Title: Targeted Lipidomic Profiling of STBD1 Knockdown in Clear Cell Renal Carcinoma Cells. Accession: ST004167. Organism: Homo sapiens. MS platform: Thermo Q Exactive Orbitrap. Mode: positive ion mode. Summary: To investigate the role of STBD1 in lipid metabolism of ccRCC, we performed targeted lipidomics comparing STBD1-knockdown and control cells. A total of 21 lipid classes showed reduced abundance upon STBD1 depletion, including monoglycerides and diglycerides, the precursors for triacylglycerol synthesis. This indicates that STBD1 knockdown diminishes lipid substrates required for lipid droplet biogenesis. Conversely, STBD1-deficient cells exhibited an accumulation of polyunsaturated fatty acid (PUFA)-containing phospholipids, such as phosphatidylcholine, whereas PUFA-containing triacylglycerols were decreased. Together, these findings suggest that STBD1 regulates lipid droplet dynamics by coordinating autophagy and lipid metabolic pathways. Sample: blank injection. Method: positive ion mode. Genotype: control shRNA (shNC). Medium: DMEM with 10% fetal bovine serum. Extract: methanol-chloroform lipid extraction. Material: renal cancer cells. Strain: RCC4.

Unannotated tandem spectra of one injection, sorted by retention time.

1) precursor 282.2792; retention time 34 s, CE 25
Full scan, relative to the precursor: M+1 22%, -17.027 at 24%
[{75.1051, 21} {76.2162, 19} {97.4799, 29} {97.4853, 30} {109.5470, 20} {150.5714, 20} {166.9757, 19} {190.3381, 21} {282.2788, 100}]

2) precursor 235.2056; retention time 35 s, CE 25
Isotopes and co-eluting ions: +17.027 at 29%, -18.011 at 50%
[{75.0830, 43} {95.0860, 54} {119.0863, 52} {135.1167, 56} {217.1942, 73} {235.2050, 100}]

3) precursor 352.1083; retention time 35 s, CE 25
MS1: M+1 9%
[{82.0476, 6} {102.1283, 100} {113.9892, 7} {242.0547, 6} {307.6730, 7}]

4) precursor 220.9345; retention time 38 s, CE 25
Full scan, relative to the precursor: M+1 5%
[{83.1120, 8} {87.1066, 7} {90.9772, 100} {116.1308, 10}]

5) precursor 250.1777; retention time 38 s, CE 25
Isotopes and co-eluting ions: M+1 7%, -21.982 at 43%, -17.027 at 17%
[{112.0498, 9} {131.9066, 10} {250.1778, 100}]

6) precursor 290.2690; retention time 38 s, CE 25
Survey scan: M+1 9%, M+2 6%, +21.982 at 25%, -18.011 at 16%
[{107.0867, 5} {133.8598, 5} {242.2483, 12} {290.2681, 100}]

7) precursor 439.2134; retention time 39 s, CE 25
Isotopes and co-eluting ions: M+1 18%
[{88.1127, 47} {102.1283, 100} {198.9442, 7} {208.8667, 6}]

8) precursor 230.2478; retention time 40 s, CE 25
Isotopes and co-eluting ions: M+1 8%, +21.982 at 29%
[{83.4168, 9} {95.0433, 11} {97.4830, 9} {119.1709, 8} {230.2480, 100}]

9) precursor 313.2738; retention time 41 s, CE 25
[{123.9437, 62} {196.8627, 71} {244.8691, 75} {313.2709, 100}]

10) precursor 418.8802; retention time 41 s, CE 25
[{77.9867, 41} {90.9772, 63} {172.8643, 48} {256.0581, 45} {271.0897, 42} {271.8784, 41} {282.9044, 100} {296.3419, 56} {384.2837, 48}]

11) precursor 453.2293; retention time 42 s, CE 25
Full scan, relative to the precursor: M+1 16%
[{81.9388, 2} {101.9743, 2} {102.1283, 100} {130.1127, 2} {209.9668, 1} {295.2017, 2} {316.8692, 3}]

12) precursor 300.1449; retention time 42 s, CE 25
[{81.1817, 6} {90.6813, 6} {97.4814, 14} {97.8389, 7} {101.7674, 6} {107.8075, 6} {300.1443, 100}]

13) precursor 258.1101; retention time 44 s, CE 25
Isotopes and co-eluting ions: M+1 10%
[{86.0972, 3} {104.1075, 100} {125.0002, 5} {184.0736, 6} {258.1104, 26}]

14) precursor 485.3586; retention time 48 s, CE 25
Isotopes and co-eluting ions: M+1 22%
[{79.9404, 1} {84.0816, 2} {85.8664, 1} {102.0919, 41} {104.1078, 2} {123.1170, 2} {160.0351, 2} {164.0147, 2} {164.0292, 3} {176.0659, 4} {184.1699, 44} {185.2360, 1} {191.0405, 7} {210.0498, 3} {214.0066, 4} {264.0840, 3} {280.0925, 6} {281.9952, 4} {302.1949, 10} {385.2705, 6} {424.3069, 2} {485.3589, 100}]

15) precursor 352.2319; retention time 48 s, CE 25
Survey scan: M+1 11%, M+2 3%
[{80.0264, 1} {80.9486, 2} {88.0548, 1} {90.9773, 2} {158.9645, 1} {176.0654, 1} {204.2267, 1} {216.9236, 1} {223.0125, 4} {226.0238, 1} {226.0452, 4} {249.1939, 20} {249.2466, 1} {292.1997, 58} {334.0449, 1} {335.0289, 1} {352.2318, 100}]

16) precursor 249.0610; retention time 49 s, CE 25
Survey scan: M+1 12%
[{112.8962, 1} {117.9880, 1} {191.0405, 2} {249.0612, 100}]

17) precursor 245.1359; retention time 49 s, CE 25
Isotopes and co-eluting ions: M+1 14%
[{86.0971, 2} {245.1362, 100}]

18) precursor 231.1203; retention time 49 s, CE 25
[{86.0973, 2} {132.1020, 1} {171.0630, 1} {231.1205, 100}]

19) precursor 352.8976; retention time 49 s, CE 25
[{80.9486, 58} {90.9772, 47} {144.0036, 17} {158.9643, 29} {213.9506, 10} {216.9217, 15} {224.0144, 10} {249.1944, 17} {250.1977, 57} {275.2098, 82} {279.0708, 17} {292.2009, 18} {293.2029, 100} {315.3051, 11}]

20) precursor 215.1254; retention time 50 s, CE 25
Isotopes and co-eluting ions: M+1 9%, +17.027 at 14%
[{215.0102, 1} {215.0918, 1} {215.1256, 100} {215.1695, 1}]

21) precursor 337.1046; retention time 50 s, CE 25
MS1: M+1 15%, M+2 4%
[{111.8515, 4} {135.8308, 3} {279.0065, 3} {280.2528, 3} {337.1049, 100}]

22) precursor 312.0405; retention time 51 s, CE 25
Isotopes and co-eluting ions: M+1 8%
[{176.0087, 3} {176.0409, 2} {176.0659, 100} {252.1101, 1}]

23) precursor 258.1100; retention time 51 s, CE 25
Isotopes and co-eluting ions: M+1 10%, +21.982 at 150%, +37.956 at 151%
[{86.0971, 3} {104.1075, 100} {125.0001, 5} {184.0736, 5} {258.1106, 28}]

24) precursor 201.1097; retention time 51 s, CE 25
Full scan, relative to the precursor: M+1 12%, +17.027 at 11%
[{88.0759, 1} {102.0916, 1} {201.1099, 100}]

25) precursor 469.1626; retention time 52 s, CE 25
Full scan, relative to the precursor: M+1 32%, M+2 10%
[{103.0760, 1} {220.0498, 1} {254.9101, 1} {300.7427, 1} {452.5175, 1} {469.1627, 100}]

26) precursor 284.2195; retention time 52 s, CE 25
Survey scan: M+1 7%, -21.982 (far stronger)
[{86.0970, 1} {152.0565, 2} {284.2192, 100}]

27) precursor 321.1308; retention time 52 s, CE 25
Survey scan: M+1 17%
[{248.2769, 1} {321.1311, 100}]

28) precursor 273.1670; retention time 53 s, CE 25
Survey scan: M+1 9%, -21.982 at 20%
[{273.0884, 1} {273.1078, 1} {273.1674, 100} {273.2293, 1} {273.2617, 2}]

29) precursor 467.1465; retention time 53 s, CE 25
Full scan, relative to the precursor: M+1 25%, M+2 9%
[{105.0408, 3} {296.7265, 4} {428.1862, 4} {432.6938, 4} {467.1463, 100}]

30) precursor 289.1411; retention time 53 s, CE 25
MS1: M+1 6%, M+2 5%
[{76.0562, 1} {87.9774, 2} {107.0709, 1} {271.2437, 1} {289.1406, 100}]

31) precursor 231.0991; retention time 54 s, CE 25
[{86.0973, 20} {124.1034, 9} {231.0992, 100}]

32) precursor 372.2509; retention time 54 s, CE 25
[{198.0356, 4} {260.1029, 3} {324.9656, 4} {372.2482, 100}]

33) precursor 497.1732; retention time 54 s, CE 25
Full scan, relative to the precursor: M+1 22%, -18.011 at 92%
[{86.5467, 8} {115.3922, 8} {124.5576, 8} {138.0901, 7} {145.2897, 7} {181.6839, 8} {195.6588, 8} {227.6422, 8} {246.6266, 9} {497.1729, 100}]

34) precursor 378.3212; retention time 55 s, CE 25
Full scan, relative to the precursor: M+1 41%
[{84.0243, 2} {103.0442, 2} {228.2319, 3} {272.2589, 27} {295.1918, 4} {304.1927, 6} {316.2848, 10} {378.3209, 100}]

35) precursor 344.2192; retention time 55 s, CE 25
[{77.0478, 16} {147.0442, 17} {158.9454, 14} {160.1047, 15} {234.9198, 16} {344.2204, 100}]

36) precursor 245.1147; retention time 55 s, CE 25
[{86.0967, 26} {133.0647, 22} {137.8731, 19} {157.1016, 47} {159.1166, 19} {168.9305, 22} {171.1173, 31} {173.0968, 27} {185.0801, 19} {185.0956, 27} {189.1110, 38} {199.1119, 60} {227.1074, 35} {227.1831, 28} {245.1134, 100}]

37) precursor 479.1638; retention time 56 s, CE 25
[{102.1283, 100} {103.1316, 43} {104.1348, 6} {122.9252, 1} {417.9036, 1} {479.1648, 39}]

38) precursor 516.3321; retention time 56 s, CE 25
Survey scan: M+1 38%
[{85.1019, 4} {102.1283, 100} {119.0860, 8} {135.0806, 1}]

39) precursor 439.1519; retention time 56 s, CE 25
[{119.0858, 100}]

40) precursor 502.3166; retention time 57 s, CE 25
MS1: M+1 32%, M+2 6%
[{88.1128, 100} {97.4807, 1} {119.0861, 2}]

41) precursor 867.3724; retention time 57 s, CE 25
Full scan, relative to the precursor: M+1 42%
[{453.1680, 100}]

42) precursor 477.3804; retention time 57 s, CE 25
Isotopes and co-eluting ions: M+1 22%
[{102.1283, 100}]

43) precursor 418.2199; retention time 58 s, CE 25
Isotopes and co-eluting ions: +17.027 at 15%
[{91.0551, 2} {92.0583, 1} {119.0859, 100} {120.0893, 90} {121.0926, 25} {122.0960, 4} {134.0684, 1}]

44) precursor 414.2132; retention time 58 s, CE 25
[{91.0551, 2} {119.0859, 87} {133.0656, 1} {135.0805, 1} {414.2158, 100}]

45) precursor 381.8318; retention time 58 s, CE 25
[{83.8782, 30} {119.0861, 100} {144.0389, 26} {235.9382, 37} {321.8176, 28} {348.7244, 29}]

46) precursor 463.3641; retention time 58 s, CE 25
[{88.1128, 100}]

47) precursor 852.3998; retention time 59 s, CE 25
[{109.4182, 1} {437.1941, 100} {438.1974, 95}]

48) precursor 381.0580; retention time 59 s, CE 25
[{119.0857, 100} {126.0109, 56} {152.0917, 65} {172.9516, 64} {199.0731, 70} {315.7652, 68}]

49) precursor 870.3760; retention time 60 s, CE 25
[{76.9592, 2} {103.9720, 3} {253.9258, 2} {280.9485, 2} {453.1674, 20} {454.1700, 33} {455.1692, 100} {456.1711, 74} {630.6358, 2}]

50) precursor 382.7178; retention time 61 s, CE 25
[{97.4794, 17} {97.4846, 22} {119.0861, 100} {283.1387, 16} {355.7959, 17}]

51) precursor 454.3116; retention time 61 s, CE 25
[{97.4808, 100} {119.0860, 69}]

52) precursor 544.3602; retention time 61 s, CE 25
[{76.8505, 5} {79.3600, 4} {82.1404, 5} {97.2320, 5} {97.4812, 12} {119.1645, 5} {130.1594, 100} {145.3179, 5} {321.1879, 5} {328.4202, 6} {426.9324, 6} {492.6119, 5}]

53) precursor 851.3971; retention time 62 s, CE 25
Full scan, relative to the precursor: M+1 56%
[{437.1940, 100}]

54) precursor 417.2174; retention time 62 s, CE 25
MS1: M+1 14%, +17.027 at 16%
[{91.0550, 2} {119.0859, 100} {120.0893, 61} {121.0926, 17}]

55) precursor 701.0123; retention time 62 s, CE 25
[{97.4844, 100} {177.5540, 62} {197.1922, 57} {320.8449, 67}]

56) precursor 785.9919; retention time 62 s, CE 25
[{97.4838, 100} {123.7487, 57} {125.2255, 47} {181.6192, 46} {187.3817, 49} {308.6297, 50} {346.0346, 48} {371.6140, 49}]

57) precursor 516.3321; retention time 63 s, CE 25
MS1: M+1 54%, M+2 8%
[{85.1020, 4} {102.1283, 100} {119.0859, 10} {135.0807, 1}]

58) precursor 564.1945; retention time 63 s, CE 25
[{119.0859, 100} {150.0137, 45} {150.0588, 46} {360.1140, 34} {437.1964, 64}]

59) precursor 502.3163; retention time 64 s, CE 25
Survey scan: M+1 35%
[{88.1128, 100} {119.0861, 3}]

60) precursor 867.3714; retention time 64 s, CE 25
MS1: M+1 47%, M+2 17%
[{113.2945, 1} {453.1678, 100}]

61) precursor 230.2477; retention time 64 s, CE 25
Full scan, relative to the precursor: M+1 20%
[{212.2372, 3} {230.2481, 100}]

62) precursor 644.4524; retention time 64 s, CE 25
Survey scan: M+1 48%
[{230.2481, 100}]

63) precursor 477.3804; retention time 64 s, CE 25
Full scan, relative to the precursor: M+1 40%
[{102.1283, 100} {119.0860, 2} {120.0891, 1}]
